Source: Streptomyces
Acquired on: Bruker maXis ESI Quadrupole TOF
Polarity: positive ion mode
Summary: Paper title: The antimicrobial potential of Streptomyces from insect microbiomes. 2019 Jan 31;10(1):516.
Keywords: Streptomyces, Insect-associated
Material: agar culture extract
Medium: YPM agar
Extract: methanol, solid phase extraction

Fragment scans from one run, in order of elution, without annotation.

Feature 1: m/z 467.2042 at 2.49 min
467.2069 999
449.1978 182
324.1123 91
450.2014 80
241.1125 78
285.1006 53
282.1041 39

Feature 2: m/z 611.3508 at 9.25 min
299.1610 999
317.1717 691
300.1653 184
318.1753 132
261.1087 52

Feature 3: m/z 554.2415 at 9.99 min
554.2437 999
536.2338 107
537.2385 77
520.2705 49
395.2564 48
485.2539 47
148.0049 39
484.2474 36
500.2127 35

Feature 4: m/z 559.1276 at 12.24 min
559.1289 999
357.0655 123
266.9974 108
281.0482 108
282.0513 100
355.0685 97
223.0641 86
268.9973 85
356.0696 78
207.0327 58
209.0304 58
216.9409 56
224.0649 54
283.0493 53
225.0593 46
554.8702 46

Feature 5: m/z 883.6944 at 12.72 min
883.6988 999
881.7054 399
226.9524 103
158.9655 55
174.9559 52

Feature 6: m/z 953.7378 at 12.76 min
953.7436 999
158.9643 66
226.9515 66
530.4271 46
203.1263 42

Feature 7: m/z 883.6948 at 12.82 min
883.6995 999
881.7036 362
200.9520 56
411.1889 52
158.9664 29

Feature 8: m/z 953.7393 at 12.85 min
953.7441 999
311.3106 57
301.2096 46
411.1867 44
179.0023 43
445.3326 35

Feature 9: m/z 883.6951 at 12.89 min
883.6996 999
881.7034 488
200.9523 58
226.9514 55
158.9663 41
411.1863 35
301.2112 29
519.3826 25

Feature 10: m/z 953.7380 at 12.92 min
953.7443 999
297.2974 57
200.9528 51
311.3134 51
193.0545 44
950.8261 25
697.6072 24

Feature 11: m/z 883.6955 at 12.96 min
883.7006 999
881.7029 426
226.9528 40
808.3147 27
200.9541 22
771.6706 22

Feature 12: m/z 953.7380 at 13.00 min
953.7433 999
297.2964 34
226.9505 28
531.4291 27
193.0550 26
315.3064 26
311.3087 20
530.4322 20
158.9655 19
180.0008 19
277.1449 17

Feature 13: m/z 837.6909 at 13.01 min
837.6960 999
784.6873 171
783.6887 157
785.6882 151
226.9530 48
786.6877 39
200.9531 31

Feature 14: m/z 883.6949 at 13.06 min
883.6992 999
881.7028 480
413.2640 101
414.2681 45
226.9518 36
336.9256 23

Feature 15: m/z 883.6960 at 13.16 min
883.7009 999
881.7037 478
226.9514 44
520.3853 30
783.6891 29
200.9527 21
336.9262 20

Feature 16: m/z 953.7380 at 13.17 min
953.7435 999
226.9519 35
298.3007 30
297.2975 27
311.3127 27
158.9655 22
179.0020 21
278.1439 21
529.4257 21
249.0795 19
194.0553 18
530.4298 18

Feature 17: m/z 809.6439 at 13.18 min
200.9528 999
193.0536 762
445.3322 643
413.2679 613
699.6061 495

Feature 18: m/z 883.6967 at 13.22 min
883.7011 999
881.7034 452
783.6851 42
226.9521 31
880.7016 27
771.6754 25
200.9531 24
772.6769 23
519.3862 21
336.9261 18
352.9177 18

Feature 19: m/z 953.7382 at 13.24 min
953.7435 999
297.2969 41
200.9525 32
226.9517 27
311.3105 21
547.4365 20
158.9679 18
193.0529 18
179.0034 16
446.3328 15
530.4282 15

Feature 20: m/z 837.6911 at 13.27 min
837.6957 999
785.6886 136
784.6920 131
783.6852 130
786.6854 48
179.0038 26
226.9512 23
788.7004 21
362.9267 18
787.6882 18
200.9536 14
190.9444 14

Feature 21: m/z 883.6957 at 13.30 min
883.7012 999
881.7041 507
329.2430 41
440.2180 40
200.9539 37
310.9275 34
881.8391 27
226.9519 23
783.6884 22
439.2157 21

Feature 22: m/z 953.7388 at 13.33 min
953.7431 999
439.2166 44
297.2956 42
226.9515 36
445.3323 33
311.3126 32
329.2411 29
950.8091 25
312.3173 24
548.4428 23
200.9521 20
193.0547 18
263.0973 18
530.4304 18
549.1874 18
278.1475 17

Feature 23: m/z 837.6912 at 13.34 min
837.6957 999
783.6880 130
784.6901 130
785.6903 116
786.6911 55
329.2415 26
190.9432 20
216.9416 14
441.2933 14

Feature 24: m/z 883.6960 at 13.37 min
883.7004 999
881.7054 546
783.6849 45
200.9530 43
226.9521 41

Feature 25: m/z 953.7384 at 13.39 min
953.7426 999
297.2953 48
311.3107 27
193.0533 27
445.3323 24
200.9532 18
179.0014 16
439.2162 16
158.9658 15

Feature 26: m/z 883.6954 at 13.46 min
883.6999 999
881.7035 463
226.9516 43
783.6847 27
158.9646 27
772.6715 21

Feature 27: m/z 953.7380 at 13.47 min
953.7428 999
297.2958 41
226.9502 28
200.9525 26
179.0029 21
277.1450 19
951.8750 19
298.2991 18
311.3112 18
698.6085 18
312.3128 17
530.4268 17
529.4262 16
531.4288 16
158.9655 15
603.4835 14

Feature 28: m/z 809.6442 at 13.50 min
200.9543 999
393.2965 670
179.0023 571
226.9520 516
310.9281 516
770.6669 516

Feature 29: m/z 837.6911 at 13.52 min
837.6961 999
784.6893 273
783.6875 182
785.6899 146
786.6917 38
441.2963 31
226.9542 22
158.9643 19

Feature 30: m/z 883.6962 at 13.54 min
883.7005 999
881.7053 406
226.9523 30
783.6888 25
200.9529 22

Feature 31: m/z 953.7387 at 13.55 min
953.7431 999
297.2964 32
200.9534 24
529.4274 22
226.9530 21
530.4293 19
311.3105 18
315.3052 15
193.0188 14
298.2998 13
697.6174 13
431.2824 13
267.0355 12
445.3355 12
158.9651 12
446.3365 12
951.8735 11

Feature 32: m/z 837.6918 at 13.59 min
837.6957 999
783.6879 169
784.6913 153
785.6906 118
786.6873 27
787.6944 26
226.9521 25
183.1519 24

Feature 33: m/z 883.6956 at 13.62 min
883.6994 999
881.7036 460
226.9517 27
771.6711 21
783.6890 20
200.9524 20
772.6670 19

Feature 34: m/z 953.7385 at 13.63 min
953.7432 999
297.2952 30
200.9537 28
237.0796 24
311.3113 23
519.3141 18
267.0339 17
601.4789 16
226.9523 16
446.3394 15
193.0542 13
179.0005 13
193.0158 13
263.0952 13
697.6182 13
277.1450 13
298.2999 12
530.4298 12

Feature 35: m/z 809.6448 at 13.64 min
193.0516 999
336.9269 966
158.9648 884
446.3354 868
445.3317 819
447.3325 819
770.6718 786

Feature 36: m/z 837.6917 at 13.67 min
837.6962 999
783.6865 204
784.6901 181
785.6921 134
786.6912 68
226.9519 32
787.6968 20
179.0024 16

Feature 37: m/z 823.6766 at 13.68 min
823.6797 999
771.6722 27
435.2912 27
352.9141 25
226.9518 23
267.1058 23
821.5892 22
483.1075 21
772.6764 20
216.9436 18

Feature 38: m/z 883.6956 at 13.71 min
883.7006 999
881.7038 428
226.9514 33
200.9531 24
771.6751 23
772.6746 19
783.6863 17

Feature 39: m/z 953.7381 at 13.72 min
953.7426 999
297.2969 36
200.9535 27
311.3139 25
529.4241 25
949.8174 23
298.3003 23
950.8281 23
530.4285 19
951.8671 18
158.9651 17
179.0013 17
226.9499 16
277.1450 15
532.4283 14
312.3156 14
237.0791 13
267.0334 13

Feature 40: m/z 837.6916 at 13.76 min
837.6959 999
784.6905 190
783.6883 152
785.6893 147
786.6882 74
226.9514 28
179.0040 22
784.7698 19

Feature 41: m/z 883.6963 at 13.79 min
883.7009 999
881.7042 477
200.9538 22
226.9505 22
519.3867 22

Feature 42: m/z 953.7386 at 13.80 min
953.7446 999
297.2975 31
226.9521 26
529.4264 24
267.0356 22
179.0019 21
307.0847 21
298.2993 19
193.0546 17
237.0805 16
277.1474 16
445.3395 13
158.9674 13
312.3138 13
530.4318 13
193.0211 12
311.3112 12
519.3837 12

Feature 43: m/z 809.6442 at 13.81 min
200.9526 999
194.0582 591
769.6738 479
226.9521 472
446.3317 447
158.9649 383

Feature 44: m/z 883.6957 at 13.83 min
883.7004 999
881.7044 473
226.9515 36
200.9524 33
772.6687 20
771.6746 19

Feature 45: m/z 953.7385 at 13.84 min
953.7441 999
297.2968 30
226.9537 30
200.9527 22
193.0532 21
311.3102 21
446.3323 18
531.4297 17
697.6131 16
445.3327 16
529.4288 15
602.4837 15
179.0015 15
267.0351 14
298.3027 13
312.3160 13
263.0941 13
546.8704 13

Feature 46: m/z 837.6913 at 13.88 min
837.6948 999
783.6882 163
784.6893 143
785.6901 97
786.6912 56
179.0020 21
787.6863 17
835.5572 15

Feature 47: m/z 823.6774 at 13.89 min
823.6805 999
519.3839 35
200.9522 32
771.6669 32
216.9409 28
352.9129 24
769.6704 24
520.3843 19

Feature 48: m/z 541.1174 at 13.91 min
541.1197 999
281.0514 163
282.0515 155
283.0490 125
147.0678 57
200.9528 46
326.9643 42
328.9644 36
327.9666 35
221.0860 32
284.0503 29
300.0623 26
341.0183 22
417.0334 19
301.0596 17
149.0655 16
223.0643 15
148.0675 14

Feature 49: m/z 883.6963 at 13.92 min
883.7003 999
881.7047 400
226.9487 19
783.6901 18
200.9546 16

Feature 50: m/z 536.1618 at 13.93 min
281.0512 999
147.0677 247
282.0518 240
326.9654 211
283.0484 122
299.0617 119
221.0851 117
341.0170 111
415.0361 111
327.9660 81
207.0330 75
265.0191 59
223.0646 48
328.9635 45

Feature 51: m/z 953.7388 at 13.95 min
953.7449 999
298.2987 37
297.2969 35
530.4301 30
193.0533 26
529.4267 22
311.3145 21
445.3338 20
226.9527 20
951.7191 19
179.0008 18
697.6149 18
200.9525 15
312.3162 13
478.8766 13
519.3149 13
277.1479 12

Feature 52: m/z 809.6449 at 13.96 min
200.9534 999
445.3334 865
193.0549 834
698.6113 494
771.6728 494
772.6731 494

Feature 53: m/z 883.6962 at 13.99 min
883.7000 999
881.7045 492

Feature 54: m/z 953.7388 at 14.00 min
953.7441 999
297.2973 32
446.3401 25
226.9514 22
951.7231 21
298.2982 20
529.4294 16
277.1472 15
311.3129 15
200.9538 15
312.3140 14
697.6176 14
193.0546 13
315.3045 13
329.3231 12
445.3335 12
951.8176 12
381.3894 12

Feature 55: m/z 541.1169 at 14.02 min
541.1190 999
200.9533 246
281.0509 147
282.0527 145
283.0500 143
147.0676 79
327.9681 65
190.9446 52
221.0852 51
301.0607 45
299.0615 43
285.0468 41
328.9640 38
226.9542 34
326.9621 34
342.0180 34
310.9228 32

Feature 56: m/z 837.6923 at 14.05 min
837.6948 999
783.6874 195
355.0688 172
784.6888 171
785.6901 151
281.0508 117
221.0850 112
356.0698 86
207.0336 64
283.0497 62
357.0670 61
282.0520 60
786.6940 55
266.9991 53
341.0178 34
222.0854 33
343.0155 28
223.0818 27

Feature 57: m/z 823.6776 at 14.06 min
823.6802 999
519.3857 29
772.6798 22
687.5729 21
771.6715 21
520.3989 18
773.6707 18
226.9531 18
770.6765 17

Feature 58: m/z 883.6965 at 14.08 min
883.7009 999
881.7033 527
200.9522 33
771.6735 22

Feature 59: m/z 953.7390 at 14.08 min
953.7429 999
297.2962 28
311.3127 27
529.4292 26
226.9510 26
951.7261 19
381.3891 18
431.2775 18
530.4315 18
445.3380 17
951.8655 15
193.0541 15
531.4214 15
179.0022 15
447.3401 14
521.3118 13
193.0178 13
200.9514 12

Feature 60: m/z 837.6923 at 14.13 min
837.6960 999
784.6906 198
783.6879 186
785.6924 144
355.0693 124
356.0708 90
281.0509 83
221.0847 80
357.0670 57
266.9989 55
786.6920 55
341.0176 51
343.0160 48
283.0485 42
282.0514 30
223.0827 27
207.0333 27
222.0859 27

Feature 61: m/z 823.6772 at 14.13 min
823.6811 999
183.0138 46
772.6753 31
267.1077 30
769.6732 26
771.6727 24
519.3869 23
179.0037 21
435.2934 21
687.5745 18
688.5806 18

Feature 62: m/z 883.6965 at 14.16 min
883.7009 999
881.7042 472
783.6878 36
772.6739 26
200.9520 25
771.6675 24
519.3859 21

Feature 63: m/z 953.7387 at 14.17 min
953.7446 999
297.2967 60
226.9512 40
179.0018 27
371.3132 27
329.3249 26
529.4275 22
530.4297 20
315.3079 19
200.9541 18
531.4248 18
951.8706 17
445.3328 17
549.5752 16
193.0540 15
298.3002 15
312.3153 14
601.4832 14

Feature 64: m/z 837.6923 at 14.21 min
837.6970 999
783.6872 231
784.6929 175
785.6915 140
786.6890 73
355.0691 61
221.0852 45
281.0523 38
357.0660 34
356.0719 28
342.0159 22
283.0495 21
787.6916 16
200.9538 15
341.0160 15
226.9503 14
158.9638 14
326.9178 13

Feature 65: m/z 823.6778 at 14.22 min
823.6807 999
770.6761 32
771.6706 32
519.3849 29
520.3914 28
435.2978 26
200.9509 23
183.0149 19
521.3828 19

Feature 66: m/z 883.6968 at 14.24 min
883.7005 999
881.7053 422
200.9534 24
771.6743 23
783.6851 21
226.9527 20
881.8029 19

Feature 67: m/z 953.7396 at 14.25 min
953.7436 999
297.2980 44
193.0532 23
226.9510 21
529.4279 21
949.8267 19
311.3127 19
158.9655 18
277.1460 18
431.2789 18
298.3009 17
381.3896 16
445.3321 16
267.0370 16
530.4312 16
178.9993 15
531.4265 14
200.9540 14

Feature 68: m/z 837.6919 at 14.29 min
837.6964 999
783.6884 215
784.6917 204
785.6896 138
786.6881 68
356.0693 34
355.0713 31
787.6880 21
221.0845 18
158.9646 17
281.0512 16
179.0018 15
200.9522 15
282.0497 14

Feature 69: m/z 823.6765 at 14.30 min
823.6800 999
267.1064 35
200.9525 32
352.9166 29
183.0137 25
771.6691 24
519.3867 21
772.6729 21
454.3094 20
769.6728 18
488.8907 17
770.6698 17

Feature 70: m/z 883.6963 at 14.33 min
883.7023 999
881.7044 411
783.6876 44
771.6690 30
226.9520 27
158.9667 18
200.9560 18

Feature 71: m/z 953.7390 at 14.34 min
953.7433 999
529.4244 37
311.3121 29
193.0528 27
297.2964 27
445.3335 26
697.6123 19
949.8210 19
158.9664 17
267.0363 17
530.4309 17
519.3168 16
531.4281 15
200.9515 15
315.3057 12
446.3361 12
329.3221 12
277.1473 11

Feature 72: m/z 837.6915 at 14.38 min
837.6955 999
784.6911 194
783.6897 168
785.6909 137
786.6885 54
787.6883 36
356.0704 19
531.4076 16
357.0633 14

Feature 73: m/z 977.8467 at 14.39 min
977.8524 999
200.9517 53
938.8629 52
939.8688 38
226.9531 30
179.0027 25
973.7189 25
937.8582 22

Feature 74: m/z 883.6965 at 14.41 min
883.7020 999
881.7047 447
771.6704 23
